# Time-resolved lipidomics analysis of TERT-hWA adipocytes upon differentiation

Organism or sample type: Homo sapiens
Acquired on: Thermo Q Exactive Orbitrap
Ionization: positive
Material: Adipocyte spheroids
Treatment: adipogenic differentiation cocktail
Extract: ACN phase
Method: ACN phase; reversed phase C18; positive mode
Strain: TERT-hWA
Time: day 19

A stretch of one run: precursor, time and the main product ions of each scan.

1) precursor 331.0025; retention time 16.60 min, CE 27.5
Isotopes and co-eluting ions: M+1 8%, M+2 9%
# m/z	RelativeIntensity
97.0079	5
98.9848	100
159.0421	21
174.9927	5
176.9897	12

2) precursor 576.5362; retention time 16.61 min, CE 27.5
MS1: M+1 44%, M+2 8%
# m/z	RelativeIntensity
54.0609	28
97.0055	100
97.0090	96
159.8725	26
335.6939	36
380.4050	33

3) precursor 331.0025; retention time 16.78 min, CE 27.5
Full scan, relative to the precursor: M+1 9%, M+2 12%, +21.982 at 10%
# m/z	RelativeIntensity
80.9486	5
98.9848	100
159.0421	27
174.9925	8
176.9895	13

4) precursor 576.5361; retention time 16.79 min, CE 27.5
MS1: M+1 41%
# m/z	RelativeIntensity
56.9466	16
59.0163	16
61.9481	17
69.0707	16
97.0060	100
97.0094	33
127.0921	17
303.9820	18
402.1601	18

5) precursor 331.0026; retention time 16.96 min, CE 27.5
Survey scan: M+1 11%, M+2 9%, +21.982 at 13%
# m/z	RelativeIntensity
97.0072	5
98.9848	100
159.0421	25
174.9925	6
176.9896	15

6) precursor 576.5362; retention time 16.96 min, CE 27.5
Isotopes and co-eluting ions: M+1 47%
# m/z	RelativeIntensity
97.0057	89
97.0087	100
128.9540	56
133.0861	49
174.0215	45
204.8201	44
220.7610	50
244.8186	41
257.2069	45
341.2951	50
491.4623	50

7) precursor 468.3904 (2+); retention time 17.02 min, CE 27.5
# m/z	RelativeIntensity
66.4043	20
66.4065	18
66.4081	6
66.4097	5
66.4112	6
66.4126	9
66.4139	5
80.9486	17
82.9457	6
89.0604	100
90.9774	8
97.0062	10
121.9612	5
128.9538	65
133.0863	96
146.4596	5
149.1176	14
158.9645	9
169.4891	5
177.1125	30
195.1230	12
206.8941	11
216.9231	28
239.1492	10
264.9288	27
283.1757	70
462.3903	5
838.1447	5

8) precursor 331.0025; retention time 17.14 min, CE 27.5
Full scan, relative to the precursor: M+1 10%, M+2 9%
# m/z	RelativeIntensity
98.9848	100
159.0420	24
174.9926	7
176.9896	12

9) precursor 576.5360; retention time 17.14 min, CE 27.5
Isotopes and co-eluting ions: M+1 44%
# m/z	RelativeIntensity
97.0069	100
98.1187	14
128.9539	20
135.9675	15
169.0007	15
195.1230	16
292.2166	13

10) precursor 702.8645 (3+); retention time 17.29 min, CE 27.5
# m/z	RelativeIntensity
158.9645	11
226.9520	100
294.9391	6
362.9271	23
430.9156	5

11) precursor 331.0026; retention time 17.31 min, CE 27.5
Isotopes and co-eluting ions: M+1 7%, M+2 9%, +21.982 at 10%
# m/z	RelativeIntensity
98.9848	100
159.0421	26
174.9927	7
176.9896	11

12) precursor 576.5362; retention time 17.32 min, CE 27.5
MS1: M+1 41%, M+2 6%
# m/z	RelativeIntensity
57.0707	30
90.9772	37
97.0072	100
98.8934	33
102.9394	34
223.8039	37
407.1668	32
462.8800	48
